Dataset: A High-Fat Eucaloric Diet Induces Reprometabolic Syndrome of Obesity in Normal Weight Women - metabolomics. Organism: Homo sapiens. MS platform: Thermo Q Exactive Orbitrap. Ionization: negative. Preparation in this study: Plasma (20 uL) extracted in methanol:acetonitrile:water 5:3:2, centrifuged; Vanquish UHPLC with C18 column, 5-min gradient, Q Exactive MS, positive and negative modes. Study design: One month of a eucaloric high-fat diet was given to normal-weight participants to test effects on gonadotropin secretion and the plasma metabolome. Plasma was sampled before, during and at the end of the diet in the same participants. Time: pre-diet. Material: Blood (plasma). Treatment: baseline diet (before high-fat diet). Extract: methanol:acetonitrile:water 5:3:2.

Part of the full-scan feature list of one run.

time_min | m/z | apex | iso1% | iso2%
1.57 | 646.919 | 1.1e5 | 18 | -
1.57 | 688.966 | 1.0e5 | 22 | -
1.57 | 632.904 | 8.0e4 | - | -
1.57 | 622.937 | 7.9e4 | - | -
1.57 | 127.995 | 7.4e4 | - | -
1.57 | 702.982 | 5.3e4 | - | -
1.57 | 346.984 | 4.1e4 | - | -
1.57 | 744.896 | 3.5e4 | - | -
1.57 | 293.012 | 3.5e4 | - | -
1.57 | 534.905 | 3.5e4 | - | -
1.57 | 67.986 | 3.5e4 | - | -
1.57 | 466.918 | 2.5e4 | - | -
1.57 | 116.971 | 2.3e4 | - | -
1.57 | 630.923 | 2.0e4 | - | -
1.57 | 322.995 | 2.0e4 | - | -
1.57 | 262.962 | 2.0e4 | - | -
1.57 | 428.976 | 1.8e4 | - | -
1.57 | 133.051 | 1.6e4 | - | -
1.57 | 608.921 | 1.0e5 | - | -
1.57 | 554.949 | 9.2e4 | - | -
1.57 | 485.003 | 6.6e4 | - | -
1.57 | 676.909 | 6.5e4 | - | -
1.57 | 690.924 | 5.5e4 | - | -
1.57 | 756.954 | 5.0e4 | - | -
1.57 | 346.974 | 4.5e4 | - | -
1.57 | 704.940 | 4.4e4 | - | -
1.57 | 636.952 | 4.3e4 | - | -
1.57 | 388.030 | 4.2e4 | - | -
1.57 | 714.908 | 4.1e4 | - | -
1.57 | 568.965 | 3.7e4 | - | -
1.57 | 758.912 | 3.6e4 | - | -
1.57 | 616.908 | 2.7e4 | - | -
1.57 | 772.927 | 2.6e4 | - | -
1.57 | 650.968 | 2.6e4 | - | -
1.57 | 562.937 | 2.4e4 | - | -
1.57 | 718.956 | 2.1e4 | - | -
1.57 | 812.884 | 2.0e4 | - | -
1.57 | 786.943 | 1.9e4 | - | -
1.58 | 610.919 | 2.0e4 | - | -
1.59 | 444.953 | 3.2e4 | - | -
1.59 | 528.916 | 2.6e4 | - | -
1.59 | 638.911 | 2.4e4 | - | -
1.59 | 542.932 | 2.1e4 | - | -
1.59 | 238.994 | 1.2e5 | - | -
1.59 | 624.895 | 3.5e4 | - | -
1.59 | 760.869 | 2.3e4 | - | -
1.59 | 322.001 | 2.2e4 | - | -
1.60 | 458.931 | 1.4e5 | - | -
1.60 | 594.906 | 1.2e5 | - | -
1.60 | 540.934 | 1.2e5 | - | -
1.60 | 486.962 | 5.8e4 | - | -
1.60 | 730.881 | 4.3e4 | - | -
1.60 | 570.923 | 2.9e4 | - | -
1.60 | 602.893 | 2.6e4 | - | -
1.60 | 596.904 | 2.6e4 | - | -
1.60 | 706.898 | 2.3e4 | - | -
1.61 | 414.925 | 3.5e5 | 6 | 14
1.61 | 482.913 | 2.7e5 | - | -
1.61 | 512.902 | 1.7e5 | - | -
1.61 | 224.978 | 1.7e5 | - | -
1.61 | 526.918 | 1.6e5 | - | -
1.61 | 390.943 | 1.6e5 | - | -
1.61 | 472.946 | 1.1e5 | - | -
1.61 | 550.900 | 1.1e5 | - | -
1.61 | 404.959 | 9.0e4 | - | -
1.61 | 648.878 | 7.2e4 | - | -
1.61 | 662.893 | 7.1e4 | - | -
1.61 | 618.888 | 6.1e4 | - | -
1.61 | 181.976 | 5.7e4 | - | -
1.61 | 664.852 | 5.2e4 | - | -
1.61 | 400.945 | 5.0e4 | - | -
1.61 | 610.879 | 4.9e4 | - | -
1.61 | 556.908 | 4.7e4 | - | -
1.61 | 678.867 | 4.7e4 | - | -
1.61 | 716.867 | 4.3e4 | - | -
1.61 | 692.883 | 3.4e4 | - | -
1.61 | 336.971 | 3.4e4 | - | -
1.61 | 702.851 | 3.4e4 | - | -
1.61 | 454.918 | 3.1e4 | - | -
1.61 | 468.932 | 3.1e4 | - | -
1.61 | 488.920 | 2.8e4 | - | -
1.61 | 446.912 | 2.8e4 | - | -
1.61 | 418.975 | 2.7e4 | - | -
1.61 | 732.840 | 2.7e4 | - | -
1.61 | 746.855 | 2.6e4 | - | -
1.61 | 392.941 | 2.4e4 | - | -
1.61 | 480.934 | 2.1e4 | - | -
1.61 | 196.983 | 1.8e4 | - | -
1.61 | 444.915 | 1.9e5 | - | -
1.61 | 468.897 | 1.4e5 | - | -
1.61 | 580.890 | 1.1e5 | - | -
1.61 | 362.950 | 4.1e4 | - | -
1.61 | 452.903 | 3.9e4 | - | -
1.61 | 520.889 | 3.3e4 | - | -
1.61 | 550.879 | 3.2e4 | - | -
1.61 | 498.925 | 2.6e4 | - | -
1.61 | 618.866 | 2.5e4 | - | -
1.62 | 400.909 | 2.5e5 | - | -
1.62 | 498.887 | 1.7e5 | - | -
1.62 | 566.874 | 1.1e5 | - | -
1.62 | 528.876 | 7.7e4 | - | -
1.62 | 596.864 | 7.7e4 | - | -
1.62 | 634.862 | 7.5e4 | - | -
1.62 | 386.930 | 6.8e4 | - | -
1.62 | 536.884 | 6.0e4 | - | -
1.62 | 542.892 | 5.6e4 | - | -
1.62 | 506.874 | 5.2e4 | - | -
1.62 | 474.904 | 4.6e4 | - | -
1.62 | 620.846 | 4.3e4 | - | -
1.62 | 536.863 | 4.3e4 | - | -
1.62 | 658.823 | 4.1e4 | - | -
1.62 | 604.851 | 3.7e4 | - | -
1.62 | 514.899 | 3.4e4 | - | -
1.62 | 574.861 | 2.9e4 | - | -
1.62 | 68.994 | 2.7e4 | - | -
1.62 | 212.960 | 2.3e4 | - | -
1.62 | 420.933 | 2.1e4 | - | -
1.63 | 362.912 | 3.3e5 | 7 | 15
1.63 | 210.962 | 2.8e5 | - | -
1.63 | 376.927 | 2.2e5 | 8 | 16
1.63 | 430.899 | 2.0e5 | - | -
1.63 | 484.871 | 1.5e5 | - | -
1.63 | 372.915 | 9.4e4 | - | -
1.63 | 322.956 | 9.4e4 | - | -
1.63 | 250.955 | 7.8e4 | - | -
1.63 | 568.832 | 7.4e4 | - | -
1.63 | 582.848 | 7.2e4 | - | -
1.63 | 552.858 | 7.2e4 | - | -
1.63 | 522.848 | 7.0e4 | - | -
1.63 | 460.889 | 6.8e4 | - | -
1.63 | 438.886 | 5.6e4 | - | -
1.63 | 650.836 | 5.3e4 | - | -
1.63 | 590.835 | 5.1e4 | - | -
1.63 | 674.797 | 4.9e4 | - | -
1.63 | 636.821 | 4.2e4 | - | -
1.63 | 432.895 | 4.1e4 | - | -
1.63 | 612.838 | 4.1e4 | - | -
1.63 | 620.824 | 4.1e4 | - | -
1.63 | 440.902 | 3.7e4 | - | -
1.63 | 680.825 | 3.1e4 | - | -
1.63 | 384.916 | 3.0e4 | - | -
1.63 | 500.883 | 2.9e4 | - | -
1.63 | 742.785 | 2.8e4 | - | -
1.63 | 688.810 | 2.8e4 | - | -
1.63 | 484.908 | 2.7e4 | - | -
1.63 | 310.938 | 2.7e4 | - | -
1.63 | 294.924 | 2.8e5 | - | -
1.63 | 416.884 | 2.4e5 | - | -
1.63 | 220.965 | 2.1e5 | - | -
1.63 | 304.927 | 1.9e5 | - | -
1.63 | 308.940 | 1.5e5 | - | -
1.63 | 500.845 | 1.5e5 | - | -
1.63 | 446.873 | 1.3e5 | - | -
1.63 | 514.861 | 1.2e5 | - | -
1.63 | 318.943 | 1.1e5 | - | -
1.63 | 213.085 | 8.5e4 | - | -
1.63 | 454.860 | 8.2e4 | - | -
1.63 | 402.904 | 7.0e4 | - | -
1.63 | 418.879 | 7.0e4 | - | -
1.63 | 606.809 | 6.9e4 | - | -
1.63 | 370.899 | 6.7e4 | - | -
1.63 | 392.902 | 6.6e4 | - | -
1.63 | 486.867 | 5.4e4 | - | -
1.63 | 598.822 | 5.1e4 | - | -
1.63 | 690.771 | 4.5e4 | - | -
1.63 | 406.917 | 4.1e4 | - | -
1.63 | 296.922 | 3.9e4 | - | -
1.63 | 544.851 | 3.6e4 | - | -
1.63 | 470.891 | 3.6e4 | - | -
1.63 | 552.837 | 3.6e4 | - | -
1.63 | 666.811 | 3.4e4 | - | -
1.63 | 652.795 | 3.2e4 | - | -
1.63 | 468.876 | 3.2e4 | - | -
1.63 | 380.883 | 3.0e4 | - | -
1.63 | 516.858 | 2.9e4 | - | -
1.63 | 166.011 | 2.1e4 | - | -
1.63 | 532.832 | 1.7e4 | - | -
1.64 | 364.870 | 2.4e5 | 7 | 20
1.64 | 236.939 | 2.3e5 | - | -
1.64 | 320.901 | 2.2e5 | - | -
1.64 | 432.857 | 1.6e5 | - | -
1.64 | 378.886 | 1.4e5 | - | -
1.64 | 388.889 | 1.3e5 | - | -
1.64 | 516.819 | 8.9e4 | - | -
1.64 | 538.822 | 7.9e4 | - | -
1.64 | 554.796 | 7.1e4 | - | -
1.64 | 456.876 | 6.0e4 | - | -
1.64 | 472.850 | 5.9e4 | - | -
1.64 | 622.783 | 5.6e4 | - | -
1.64 | 530.835 | 5.3e4 | - | -
1.64 | 584.806 | 4.6e4 | - | -
1.64 | 502.841 | 4.4e4 | - | -
1.64 | 434.854 | 4.2e4 | - | -
1.64 | 324.914 | 3.9e4 | - | -
1.64 | 706.745 | 3.7e4 | - | -
1.64 | 448.870 | 3.1e4 | - | -
1.64 | 182.967 | 2.9e4 | - | -
1.64 | 600.780 | 2.8e4 | - | -
1.64 | 240.952 | 2.7e4 | - | -
1.64 | 484.850 | 2.5e4 | - | -
1.64 | 568.811 | 2.4e4 | - | -
1.64 | 636.798 | 2.0e4 | - | -
1.64 | 316.928 | 2.0e4 | - | -
1.64 | 100.998 | 1.8e5 | - | -
1.64 | 404.863 | 1.3e5 | - | -
1.64 | 386.873 | 9.1e4 | - | -
1.64 | 470.834 | 8.3e4 | - | -
1.64 | 310.898 | 7.7e4 | - | -
1.64 | 448.832 | 7.0e4 | - | -
1.64 | 302.911 | 7.0e4 | - | -
1.64 | 226.936 | 5.5e4 | - | -
1.64 | 638.757 | 4.5e4 | - | -
1.64 | 462.847 | 4.3e4 | - | -
1.64 | 488.824 | 4.2e4 | - | -
1.64 | 298.880 | 3.8e4 | - | -
1.64 | 394.860 | 3.2e4 | - | -
1.64 | 532.793 | 2.7e4 | - | -
1.64 | 214.919 | 2.5e4 | - | -
1.64 | 518.816 | 2.3e4 | - | -
1.64 | 556.793 | 1.9e4 | - | -
1.64 | 572.767 | 1.9e4 | - | -
1.64 | 472.832 | 1.7e4 | - | -
1.64 | 390.795 | 1.5e4 | - | -
1.65 | 296.882 | 1.7e5 | - | -
1.65 | 336.875 | 1.6e5 | - | -
1.65 | 420.837 | 7.1e4 | - | -
1.65 | 380.844 | 6.6e4 | - | -
1.65 | 486.808 | 5.9e4 | - | -
1.65 | 570.770 | 4.6e4 | - | -
1.65 | 338.874 | 3.5e4 | - | -
1.65 | 406.861 | 2.8e4 | - | -
1.65 | 450.829 | 2.5e4 | - | -
1.65 | 500.824 | 1.9e4 | - | -
1.66 | 212.921 | 1.9e5 | - | -
1.66 | 402.847 | 7.4e4 | - | -
1.66 | 352.849 | 5.5e4 | - | -
1.66 | 418.821 | 4.1e4 | - | -
1.66 | 330.891 | 3.7e4 | - | -
1.66 | 254.912 | 3.1e4 | - | -
1.66 | 502.783 | 2.3e4 | - | -
1.66 | 422.835 | 2.3e4 | - | -
1.66 | 314.917 | 2.1e4 | - | -
1.66 | 358.878 | 2.0e4 | - | -
1.66 | 374.821 | 1.5e4 | - | -
1.67 | 100.963 | 2.2e5 | - | -
1.67 | 252.913 | 2.1e5 | - | -
1.67 | 144.953 | 1.5e5 | - | -
1.67 | 168.951 | 1.4e5 | - | -
1.67 | 318.885 | 1.3e5 | - | -
1.67 | 334.860 | 9.7e4 | - | -
1.67 | 268.888 | 9.5e4 | - | -
1.67 | 200.889 | 6.3e4 | - | -
1.67 | 266.872 | 6.2e4 | - | -
1.67 | 229.059 | 5.7e4 | - | -
1.67 | 232.925 | 5.0e4 | - | -
1.67 | 262.903 | 4.3e4 | - | -
1.67 | 215.129 | 4.0e4 | - | -
1.67 | 322.899 | 3.6e4 | - | -
1.67 | 184.925 | 3.6e4 | - | -
1.67 | 350.833 | 3.0e4 | - | -
1.67 | 252.896 | 2.9e4 | - | -
1.67 | 346.865 | 2.6e4 | - | -
1.67 | 158.969 | 2.6e4 | - | -
1.67 | 300.859 | 2.6e4 | - | -
1.67 | 332.901 | 2.4e4 | - | -
1.67 | 336.858 | 2.2e4 | - | -
1.67 | 442.839 | 2.1e4 | - | -
1.67 | 306.865 | 2.1e4 | - | -
1.67 | 268.877 | 2.1e4 | - | -
1.67 | 374.852 | 2.1e4 | - | -
1.67 | 416.863 | 1.8e4 | - | -
1.67 | 408.867 | 1.8e4 | - | -
1.67 | 320.884 | 1.7e4 | - | -
1.67 | 270.886 | 1.6e4 | - | -
1.67 | 414.853 | 1.6e4 | - | -
1.67 | 102.961 | 1.5e4 | - | -
1.67 | 170.949 | 1.4e4 | - | -
1.67 | 250.898 | 1.7e5 | - | -
1.67 | 118.929 | 4.5e4 | - | -
1.67 | 284.885 | 3.5e4 | - | -
1.67 | 340.881 | 3.0e4 | - | -
1.67 | 306.834 | 2.6e4 | - | -
1.67 | 290.860 | 2.0e4 | - | -
1.67 | 264.914 | 1.9e4 | - | -
1.67 | 179.941 | 1.9e4 | - | -
1.67 | 238.846 | 1.7e4 | - | -
1.67 | 362.863 | 1.7e4 | - | -
1.67 | 120.926 | 1.4e4 | - | -
1.68 | 178.941 | 3.6e5 | - | -
1.68 | 234.924 | 1.8e5 | - | -
1.68 | 216.898 | 4.6e4 | - | -
1.68 | 290.890 | 3.8e4 | - | -
1.68 | 180.939 | 3.2e4 | - | -
1.68 | 294.875 | 2.4e4 | - | -
1.68 | 268.912 | 2.4e4 | - | -
1.68 | 325.053 | 1.9e4 | - | -
1.68 | 342.904 | 1.3e4 | - | -
1.68 | 140.979 | 1.2e4 | - | -
1.69 | 145.097 | 2.5e5 | 8 | -
1.69 | 76.987 | 1.6e5 | - | -
1.69 | 256.919 | 1.0e5 | - | -
1.69 | 200.923 | 9.6e4 | - | -
1.69 | 90.018 | 6.5e4 | - | -
1.69 | 88.987 | 5.4e4 | - | -
1.69 | 257.066 | 5.2e4 | - | -
1.69 | 222.903 | 4.7e4 | - | -
1.69 | 192.957 | 3.9e4 | - | -
1.69 | 324.907 | 3.3e4 | - | -
1.69 | 246.929 | 3.2e4 | - | -
1.69 | 274.917 | 3.1e4 | - | -
1.69 | 220.887 | 2.8e4 | - | -
1.69 | 114.038 | 2.4e4 | - | -
1.69 | 142.025 | 1.9e4 | - | -
1.69 | 288.875 | 1.8e4 | - | -
1.69 | 258.917 | 1.4e4 | - | -
1.69 | 256.890 | 1.3e4 | - | -
1.70 | 206.928 | 7.6e4 | - | -
1.70 | 222.872 | 6.3e4 | - | -
1.70 | 116.958 | 5.4e4 | - | -
1.70 | 166.935 | 3.9e4 | - | -
1.70 | 278.901 | 3.3e4 | - | -
1.70 | 316.886 | 2.7e4 | - | -
1.70 | 248.940 | 2.7e4 | - | -
1.70 | 160.948 | 2.5e4 | - | -
1.70 | 270.935 | 2.4e4 | - | -
1.70 | 106.013 | 2.1e4 | - | -
1.70 | 194.936 | 1.8e4 | - | -
1.70 | 287.150 | 1.7e4 | - | -
1.70 | 150.946 | 5.6e4 | - | -
1.70 | 172.928 | 3.9e4 | - | -
1.70 | 110.974 | 2.7e4 | - | -
1.70 | 132.029 | 2.4e4 | - | -
1.70 | 232.965 | 2.0e4 | - | -
1.70 | 272.901 | 1.9e4 | - | -
1.70 | 216.918 | 1.9e4 | - | -
1.70 | 214.939 | 1.7e4 | - | -
1.70 | 240.916 | 1.5e4 | - | -
1.70 | 384.874 | 1.2e4 | - | -
1.71 | 88.003 | 8.5e4 | - | -
1.71 | 210.913 | 6.7e4 | - | -
1.71 | 103.002 | 4.2e4 | - | -
1.71 | 114.030 | 2.6e4 | - | -
1.71 | 258.943 | 2.1e4 | - | -
1.71 | 175.072 | 2.0e4 | - | -
1.71 | 159.040 | 2.0e4 | - | -
1.71 | 118.013 | 1.7e4 | - | -
1.71 | 308.933 | 1.5e4 | - | -
1.71 | 220.944 | 1.4e4 | - | -
1.71 | 156.004 | 1.2e4 | - | -
1.72 | 229.144 | 1.4e5 | - | -
1.72 | 204.913 | 3.7e4 | - | -
1.72 | 130.086 | 2.4e4 | - | -
1.72 | 131.045 | 2.3e4 | - | -
1.72 | 144.975 | 2.0e4 | - | -
1.72 | 234.872 | 1.4e4 | - | -
1.72 | 164.971 | 1.2e4 | - | -
1.72 | 149.060 | 2.4e5 | - | -
1.72 | 188.071 | 2.0e5 | - | -
1.72 | 159.102 | 1.4e5 | - | -
1.72 | 337.143 | 3.5e4 | - | -
1.72 | 121.003 | 1.4e4 | - | -
1.73 | 171.102 | 3.4e5 | 10 | -
1.73 | 214.145 | 3.0e5 | - | -
1.73 | 132.922 | 1.5e5 | - | -
1.73 | 245.031 | 1.2e5 | - | -
1.73 | 232.059 | 5.2e4 | - | -
1.73 | 112.003 | 3.1e4 | - | -
1.73 | 240.871 | 2.2e4 | - | -
1.73 | 83.032 | 1.6e4 | - | -
1.74 | 238.077 | 3.0e5 | - | -
1.74 | 178.066 | 9.4e4 | - | -
1.74 | 169.086 | 8.5e4 | - | -
1.74 | 321.147 | 7.3e4 | - | -
1.74 | 443.156 | 5.0e4 | - | -
1.74 | 200.129 | 4.8e4 | - | -
1.74 | 168.041 | 3.6e4 | - | -
1.74 | 115.050 | 3.8e5 | - | -
1.74 | 299.071 | 2.7e5 | 12 | -
1.74 | 287.044 | 1.8e5 | - | -
1.74 | 108.019 | 1.8e5 | - | -
1.74 | 127.050 | 1.5e5 | - | -
1.74 | 583.257 | 1.3e5 | - | -
1.74 | 154.061 | 1.1e5 | - | -
1.74 | 262.621 | 1.1e5 | - | -
1.74 | 129.029 | 1.1e5 | - | -
1.74 | 127.112 | 1.1e5 | - | -
1.74 | 241.038 | 1.1e5 | - | -
1.74 | 123.019 | 1.0e5 | - | -
1.74 | 293.052 | 9.4e4 | - | -
1.74 | 245.139 | 9.1e4 | - | -
1.74 | 315.182 | 7.4e4 | - | -
1.74 | 141.029 | 6.7e4 | - | -
1.74 | 116.049 | 6.7e4 | - | -
1.74 | 96.968 | 6.2e4 | - | -
1.74 | 309.026 | 5.6e4 | - | -
1.74 | 137.046 | 5.5e4 | - | -
1.74 | 339.058 | 5.4e4 | - | -
1.74 | 343.001 | 5.4e4 | - | -
1.74 | 243.909 | 5.4e4 | - | -
1.74 | 84.019 | 5.1e4 | - | -
